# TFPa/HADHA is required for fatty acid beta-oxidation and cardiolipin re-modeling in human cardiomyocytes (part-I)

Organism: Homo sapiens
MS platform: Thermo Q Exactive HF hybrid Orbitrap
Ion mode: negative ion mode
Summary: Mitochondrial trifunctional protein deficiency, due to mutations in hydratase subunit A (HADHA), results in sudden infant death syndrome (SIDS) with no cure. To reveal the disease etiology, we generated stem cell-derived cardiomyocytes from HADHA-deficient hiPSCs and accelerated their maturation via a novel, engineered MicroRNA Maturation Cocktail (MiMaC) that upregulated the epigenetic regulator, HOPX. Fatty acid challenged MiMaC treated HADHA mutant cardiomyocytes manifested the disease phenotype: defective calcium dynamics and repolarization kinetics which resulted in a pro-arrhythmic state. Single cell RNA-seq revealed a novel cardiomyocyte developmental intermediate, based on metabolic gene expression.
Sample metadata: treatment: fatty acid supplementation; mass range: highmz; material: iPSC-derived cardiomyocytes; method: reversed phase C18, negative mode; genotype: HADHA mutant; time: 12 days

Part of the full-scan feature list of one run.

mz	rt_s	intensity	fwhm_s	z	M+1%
1497.9765	514	6.6e6	5	1	95
1579.9810	514	5.9e5	5	1	90
1555.9437	514	5.3e5	6	1	91
1573.9669	514	3.0e5	5	1	82
1411.9652	514	2.8e5	4	1	93
1431.9688	514	2.6e5	4	1	77
1583.9570	514	2.5e5	9	-	-
1475.7754	514	2.2e5	3	1	95
1582.9595	516	3.8e5	7	-	-
1457.9861	516	2.4e5	6	-	-
1437.9804	517	7.0e5	6	1	81
1459.9686	517	2.1e5	5	-	-
1439.9879	517	3.3e5	6	1	32
1524.9967	521	1.5e6	5	-	-
1373.9483	521	4.4e5	7	1	93
1463.9986	521	3.4e5	5	1	89
1527.0088	521	2.8e5	8	-	-
1502.0113	521	5.2e6	5	1	94
1523.9934	521	1.5e6	5	-	-
1526.0017	521	7.4e5	6	-	-
1505.0242	522	8.3e5	5	1	26
1399.9644	523	3.4e6	7	1	85
1421.9469	523	9.9e5	6	1	82
1529.9471	524	2.7e5	4	1	86
1505.9216	524	2.0e5	4	1	112
1425.9810	526	1.5e7	5	1	90
1447.9620	526	3.1e6	4	1	92
1531.9369	526	3.5e5	10	1	110
1528.0258	526	5.4e5	6	1	98
1451.9959	528	7.2e7	4	1	90
1473.9767	528	1.1e7	7	1	90
1555.9806	528	8.7e5	7	-	-
1549.9630	528	5.1e5	7	-	-
1451.7817	528	4.8e5	4	1	81
1452.2106	528	4.7e5	5	-	-
1557.9731	528	4.6e5	11	-	-
1541.9634	528	3.0e5	9	-	-
1495.9613	528	2.3e5	9	1	91
1471.4726	529	2.2e5	3	1	68
1536.9688	529	2.2e5	9	1	80
1556.9848	529	8.2e5	5	-	-
1550.9635	530	4.2e5	5	1	47
1453.2159	530	3.3e5	5	-	-
1542.9701	530	3.0e5	8	-	-
1489.9407	530	2.0e5	7	-	-
1478.0108	531	2.1e7	6	1	89
1558.9583	531	4.3e5	8	-	-
1499.9923	533	4.4e6	6	1	94
1505.0304	533	1.7e6	12	1	49
1582.9993	533	4.1e5	5	-	-
1559.9566	533	3.4e5	8	-	-
1504.0262	534	2.0e6	12	-	-
1581.9966	534	4.4e5	6	-	-
1584.9735	534	3.1e5	5	1	74
1460.0019	534	2.8e5	8	1	86
1433.9860	534	2.8e5	4	1	98
1583.9974	534	2.8e5	6	-	-
1413.9798	534	2.3e5	5	1	79
1560.9554	534	2.2e5	7	-	-
1439.9971	536	3.8e5	6	1	83
1526.0089	539	5.7e5	11	1	94
1466.0136	540	2.5e5	5	1	99
1375.9650	544	3.6e5	8	1	78
1507.9358	544	2.1e5	5	1	106
1401.9804	544	2.1e6	6	1	88
1423.9629	544	5.9e5	6	1	87
1530.0422	544	2.5e5	6	1	101
1449.9779	545	2.9e6	6	1	91
1431.0062	545	1.5e6	6	-	-
1531.9686	545	3.1e5	5	-	-
1404.9903	545	2.8e5	6	1	25
1427.9972	546	1.1e7	6	1	86
1432.0088	546	3.7e5	6	1	23
1532.9808	546	3.0e5	5	-	-
1454.0118	547	2.0e7	5	1	90
1475.9930	547	5.2e6	6	1	92
1557.9970	547	5.9e5	5	1	86
1533.9551	547	3.8e5	7	1	101
1560.9723	547	3.8e5	8	-	-
1551.9819	547	2.1e5	6	1	115
1543.9808	547	2.0e5	6	1	104
1497.9737	548	2.0e5	8	1	101
1480.0268	550	6.3e6	6	1	90
1502.0087	550	1.8e6	6	1	91
1561.9720	550	2.8e5	9	-	-
1584.0138	550	2.2e5	6	-	-
1506.0419	552	8.3e5	7	1	89
1528.0254	552	2.6e5	7	1	88
1427.9875	562	5.0e5	5	-	-
1403.9969	563	3.4e6	5	1	85
1425.9791	563	1.1e6	5	1	85
1377.9811	563	2.5e5	5	1	87
1430.0129	565	2.7e6	5	1	88
1451.9942	565	9.6e5	5	1	84
1456.0280	567	4.1e6	5	1	86
1478.0092	567	1.4e6	6	1	92
1482.0426	569	9.3e5	6	1	88
1504.0251	569	3.4e5	6	1	87
1432.0292	585	3.6e5	6	1	88
1458.0444	587	2.6e5	7	1	89
1264.0287	715	3.2e5	2	1	97
1471.1838	718	4.7e5	2	-	-
1496.1971	718	2.8e5	2	-	-
1470.1805	718	4.2e5	2	-	-
1497.1999	718	2.8e5	2	1	55
1472.1872	718	2.6e5	2	-	-
1444.1697	718	2.5e5	2	1	98
1222.9141	719	2.7e5	12	-	-
1223.9162	721	2.7e5	9	-	-
1262.0122	723	1.2e6	2	1	96
1304.1683	729	1.7e6	2	1	103
1290.1528	729	7.9e5	2	1	98
1280.1240	729	7.3e5	2	1	105
1247.9331	729	3.9e5	13	1	106
1205.8882	729	2.4e5	9	1	104
1326.1888	731	3.5e5	2	1	105
1372.2288	732	4.6e6	2	1	107
1358.2143	732	2.1e6	2	1	109
1348.1860	732	1.6e6	2	1	105
1376.2220	732	3.1e5	2	-	-
1352.1931	733	3.5e5	2	-	-
1394.2502	734	2.4e5	1	1	112
1440.2932	736	4.4e6	2	1	114
1426.2779	736	2.1e6	2	1	109
1416.2493	736	1.6e6	2	1	109
1256.0505	736	5.9e5	14	1	99
1370.1369	736	1.2e6	20	1	110
1328.0900	736	6.9e5	18	1	98
1408.1154	736	2.0e5	13	1	74
1484.2235	736	2.0e5	20	1	125
1443.1793	738	2.4e5	23	-	-
1406.1054	738	2.2e5	15	-	-
1508.3558	738	1.2e6	2	1	119
1494.3401	738	6.0e5	2	1	115
1484.3126	738	4.3e5	2	1	118
1576.4183	741	2.3e5	2	1	122
1407.1174	743	2.2e5	6	-	-
1442.1774	743	2.1e5	23	-	-
1208.2997	747	4.8e5	4	1	94
1222.3147	748	5.2e5	4	1	92
1237.3338	748	2.0e5	4	-	-
1250.3457	749	3.9e5	4	1	98
1236.3303	749	2.0e5	4	-	-
1264.3612	749	4.1e5	4	1	97
1306.4080	751	4.6e5	4	1	97
1292.3924	751	4.4e5	3	1	97
1334.4391	753	2.8e5	4	1	99
1348.4547	753	3.0e5	4	1	106
1376.4861	755	2.6e5	3	1	106
1390.5015	755	2.5e5	4	1	107
1418.5337	757	2.0e5	4	1	105
